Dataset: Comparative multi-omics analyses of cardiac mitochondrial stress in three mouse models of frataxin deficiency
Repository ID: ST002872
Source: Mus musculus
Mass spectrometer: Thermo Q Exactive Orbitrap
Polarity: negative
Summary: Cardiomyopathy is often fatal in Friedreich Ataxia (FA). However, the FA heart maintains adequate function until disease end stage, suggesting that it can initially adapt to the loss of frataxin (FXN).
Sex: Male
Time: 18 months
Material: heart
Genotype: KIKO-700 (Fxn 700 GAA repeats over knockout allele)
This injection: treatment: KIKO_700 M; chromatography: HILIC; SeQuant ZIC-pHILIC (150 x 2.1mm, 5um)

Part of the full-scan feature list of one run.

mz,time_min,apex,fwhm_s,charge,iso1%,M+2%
122.025,12.09,2.3e5,23,-,-,-
346.055,12.13,1.2e6,13,1,11,3
558.064,12.13,4.3e5,14,1,19,5
243.027,12.13,2.1e5,28,-,-,-
495.042,12.16,2.6e5,11,1,13,-
174.041,12.18,7.1e6,13,1,6,1
89.024,12.18,6.8e6,41,-,-,-
381.044,12.18,5.2e5,24,-,-,-
150.998,12.18,2.3e5,315,-,-,-
156.030,12.18,1.8e5,408,1,9,-
363.033,12.20,9.6e5,25,1,11,3
210.028,12.26,1.2e6,13,1,5,-
303.033,12.26,9.3e5,15,1,8,8
323.028,12.26,7.4e5,13,1,9,3
255.075,12.30,3.8e5,15,-,-,-
426.022,12.33,4.2e6,18,1,11,2
218.030,12.33,1.9e5,43,-,-,-
191.020,12.37,3.5e6,19,1,7,-
147.030,12.37,3.2e6,30,1,5,1
209.030,12.37,1.1e6,18,1,7,-
87.009,12.37,6.4e5,43,-,-,-
401.057,12.37,5.2e5,15,1,14,4
239.034,12.37,4.7e5,15,1,6,4
383.047,12.37,3.8e5,15,1,13,5
419.068,12.37,2.7e5,15,1,15,-
129.019,12.39,2.3e6,22,1,6,1
606.074,12.39,1.2e6,15,-,-,-
101.024,12.39,5.9e5,29,-,-,-
155.002,12.39,2.8e5,28,-,-,-
302.533,12.41,2.1e5,13,-,-,-
333.059,12.43,2.7e5,13,1,10,-
96.970,12.45,1.0e6,19,-,-,-
445.053,12.45,6.3e5,13,1,13,4
607.077,12.47,2.5e5,15,-,-,-
224.023,12.50,1.2e6,8,1,6,5
347.040,12.50,1.1e6,13,1,12,2
288.997,12.50,4.1e5,6,-,-,-
307.007,12.50,3.3e5,6,-,-,-
298.024,12.50,3.1e5,18,-,-,-
78.959,12.52,9.4e5,4,-,-,-
122.025,12.52,2.5e5,24,-,-,-
523.999,12.52,2.1e5,11,1,15,-
116.986,12.52,2.1e5,5,-,-,-
229.012,12.54,5.8e5,15,-,-,-
326.989,12.54,4.3e5,13,-,-,-
112.986,12.54,4.3e5,9,-,-,-
445.017,12.54,4.0e5,11,1,12,-
268.983,12.54,3.6e5,11,-,-,-
117.019,12.58,8.5e7,9,1,5,1
96.969,12.58,3.2e7,16,-,-,-
99.009,12.58,1.2e6,9,1,5,-
214.996,12.60,1.1e6,11,-,-,-
130.087,12.60,3.8e5,329,-,-,-
510.859,12.60,1.8e5,24,-,-,-
610.799,12.60,1.7e5,19,-,-,-
194.946,12.62,3.2e7,14,1,0,2
176.936,12.62,1.1e7,14,1,0,1
292.923,12.62,8.3e6,15,1,1,3
73.029,12.62,2.3e6,16,1,3,-
78.959,12.62,2.1e6,10,-,-,-
390.900,12.62,1.2e6,16,-,-,-
512.822,12.62,7.9e5,16,1,6,6
414.846,12.62,6.7e5,15,-,-,-
98.974,12.62,3.6e5,16,-,-,-
132.946,12.62,3.3e5,16,-,-,-
174.947,12.62,2.3e5,18,-,-,-
586.854,12.62,2.2e5,13,-,-,-
156.991,12.62,1.6e5,20,-,-,-
112.052,12.64,2.0e6,50,-,-,-
117.016,12.64,5.4e5,13,-,-,-
112.986,12.64,5.2e5,36,-,-,-
488.877,12.64,4.4e5,15,-,-,-
112.999,12.64,3.5e5,61,-,-,-
133.052,12.64,2.4e5,107,-,-,-
96.973,12.64,2.0e5,11,-,-,-
117.025,12.64,2.0e5,18,-,-,-
96.966,12.66,2.5e5,11,-,-,-
412.882,12.70,5.5e5,28,-,-,-
314.905,12.70,4.9e5,42,-,-,-
117.052,12.70,1.6e5,16,-,-,-
259.022,12.81,3.9e6,19,1,7,2
356.999,12.81,2.4e6,18,1,7,3
87.009,12.81,4.6e5,34,-,-,-
454.976,12.81,3.2e5,17,1,8,-
89.024,12.83,6.2e6,33,-,-,-
519.052,12.85,2.0e5,13,1,17,-
196.895,12.94,7.7e5,22,-,-,-
135.030,12.96,3.0e5,23,-,-,-
103.004,12.96,2.8e5,14,-,-,-
207.015,12.96,1.9e5,18,-,-,-
216.928,13.05,3.0e5,44,-,-,-
151.015,13.12,1.0e6,257,-,-,-
116.035,13.12,6.2e5,293,-,-,-
155.002,13.12,2.8e5,30,-,-,-
112.999,13.14,3.1e5,7,-,-,-
134.047,13.16,9.4e5,263,-,-,-
133.009,13.16,3.8e5,9,-,-,-
230.991,13.18,2.5e5,17,-,-,-
252.973,13.18,2.2e5,13,-,-,-
274.025,13.20,2.7e5,14,-,-,-
133.014,13.22,6.2e7,17,1,0,1
134.017,13.22,2.9e6,17,1,1,2
275.022,13.22,1.2e6,13,1,10,3
308.992,13.22,2.5e5,12,1,7,-
122.025,13.22,2.5e5,35,-,-,-
126.031,13.25,3.1e5,13,-,-,-
116.007,13.25,1.8e5,22,-,-,-
147.030,13.27,4.0e5,263,-,-,-
168.991,13.27,2.1e5,22,-,-,-
88.040,13.29,4.8e5,9,-,-,-
71.014,13.29,2.4e5,23,-,-,-
115.004,13.31,4.1e6,22,-,-,-
362.051,13.31,9.7e5,15,1,11,2
87.009,13.31,4.7e5,258,-,-,-
88.004,13.33,1.1e6,161,-,-,-
78.959,13.33,1.7e5,6,-,-,-
565.047,13.35,5.0e5,15,-,-,-
129.019,13.35,4.9e5,6,-,-,-
126.031,13.35,3.1e5,252,-,-,-
393.044,13.35,2.2e5,13,1,14,-
259.022,13.40,7.3e6,15,1,7,2
356.999,13.42,1.3e6,18,1,7,3
519.052,13.42,1.0e6,12,1,14,5
112.986,13.46,4.2e5,9,-,-,-
378.981,13.48,1.7e5,19,1,9,-
112.052,13.53,1.6e6,225,-,-,-
505.988,13.66,2.8e5,37,1,12,-
207.015,13.68,1.5e6,21,1,7,2
129.019,13.70,4.9e5,21,-,-,-
135.030,13.74,3.6e6,25,1,4,-
152.986,13.74,1.9e5,17,-,-,-
112.999,13.79,3.2e5,266,-,-,-
305.069,13.83,1.8e6,13,2,25,-
191.020,13.83,3.9e5,60,1,7,-
155.002,13.83,2.5e5,32,-,-,-
633.127,13.83,2.3e5,14,1,24,10
611.144,13.85,1.9e6,13,1,24,10
209.030,13.94,1.6e5,25,-,-,-
184.986,13.98,1.7e5,21,-,-,-
178.973,14.12,2.6e5,64,-,-,-
665.068,14.21,2.2e5,16,1,21,8
332.031,14.23,4.5e5,16,2,21,-
194.906,14.25,1.9e5,31,-,-,-
155.002,14.28,2.4e5,7,-,-,-
289.068,14.30,7.8e5,15,1,11,2
271.057,14.32,2.0e5,15,1,12,-
155.002,14.41,2.4e5,15,-,-,-
205.035,14.41,2.0e5,13,-,-,-
387.035,14.43,4.2e5,7,1,12,-
88.988,14.43,2.6e5,19,-,-,-
366.026,14.48,8.5e5,16,1,10,4
194.937,14.48,2.9e5,23,-,-,-
535.084,14.48,2.6e5,23,2,40,-
264.942,14.48,1.7e5,12,-,-,-
182.509,14.50,3.3e5,15,-,-,-
98.956,14.54,2.6e5,17,-,-,-
302.966,14.54,2.5e5,15,1,7,-
194.927,14.57,7.5e6,13,1,0,9
96.960,14.57,3.2e6,17,-,-,-
133.052,14.57,2.0e5,258,-,-,-
216.909,14.59,4.8e5,17,-,-,-
122.025,14.59,2.7e5,71,-,-,-
138.020,14.59,2.1e5,542,-,-,-
98.025,14.59,1.8e5,303,-,-,-
336.016,14.61,6.3e5,16,1,9,4
204.999,14.61,4.0e5,25,1,6,-
155.002,14.68,2.7e5,14,-,-,-
174.937,14.68,1.8e5,21,-,-,-
138.971,14.72,3.7e5,14,-,-,-
194.906,14.79,1.8e5,14,-,-,-
129.019,14.81,5.0e5,65,-,-,-
178.973,14.84,2.5e5,171,-,-,-
155.002,14.90,2.4e5,7,-,-,-
173.009,14.95,1.3e6,17,1,7,-
217.003,14.99,3.6e5,286,-,-,-
129.019,15.02,8.8e5,46,-,-,-
294.993,15.02,1.7e5,26,-,-,-
191.020,15.04,1.1e7,26,1,7,2
111.009,15.04,4.5e5,31,1,8,-
115.040,15.08,2.3e5,331,-,-,-
119.035,15.10,2.3e6,171,-,-,-
101.024,15.13,5.3e5,131,-,-,-
230.530,15.31,4.8e5,15,2,16,-
201.025,15.31,2.1e5,286,-,-,-
462.067,15.33,3.3e5,16,1,18,4
122.025,15.40,2.5e5,5,-,-,-
88.004,15.42,9.7e5,15,-,-,-
155.002,15.42,2.6e5,45,-,-,-
89.024,15.60,4.5e6,7,-,-,-
88.004,15.76,1.0e6,28,-,-,-
122.025,15.76,2.8e5,38,-,-,-
155.002,15.76,2.5e5,12,-,-,-
145.098,15.80,1.8e6,22,1,7,-
155.002,15.94,2.5e5,7,-,-,-
89.024,15.96,4.0e6,8,-,-,-
129.019,16.01,5.5e5,35,-,-,-
122.025,16.10,2.9e5,16,-,-,-
255.108,16.25,1.7e5,27,-,-,-
173.104,16.30,1.5e6,24,1,7,-
155.002,16.30,2.6e5,30,-,-,-
137.024,16.30,1.9e5,250,-,-,-
88.004,16.43,9.3e5,5,-,-,-
129.019,16.46,4.9e5,9,-,-,-
122.025,16.50,2.7e5,12,-,-,-
88.004,16.55,9.8e5,12,-,-,-
101.024,16.55,5.3e5,98,-,-,-
155.002,16.57,2.5e5,7,-,-,-
129.019,16.61,4.8e5,44,-,-,-
122.025,16.66,2.8e5,15,-,-,-
143.035,16.66,2.4e5,250,-,-,-
195.906,16.77,1.6e5,82,-,-,-
103.040,16.93,3.2e5,256,-,-,-
194.906,16.98,9.3e5,84,-,-,-
134.895,16.98,7.3e5,79,-,-,-
122.025,16.98,2.9e5,33,-,-,-
136.892,16.98,2.2e5,79,-,-,-
127.015,17.12,2.9e5,265,-,-,-
155.002,17.12,2.4e5,19,-,-,-
116.929,17.21,1.2e6,78,-,-,-
88.004,17.21,9.3e5,16,-,-,-
117.019,17.25,1.7e6,20,-,-,-
109.041,17.27,2.5e5,383,-,-,-
129.019,17.30,4.5e5,18,-,-,-
101.024,17.32,5.0e5,20,-,-,-
124.007,17.37,3.1e5,5,-,-,-
112.052,17.39,1.0e6,20,-,-,-
75.009,17.41,7.6e5,297,-,-,-
112.986,17.41,5.3e5,247,-,-,-
155.002,17.41,2.5e5,7,-,-,-
221.025,17.46,4.9e5,203,1,8,30
141.017,17.50,3.1e6,71,1,4,-
179.014,17.50,4.2e5,190,-,-,-
155.002,17.50,2.3e5,7,-,-,-
99.006,17.50,1.8e5,171,-,-,-
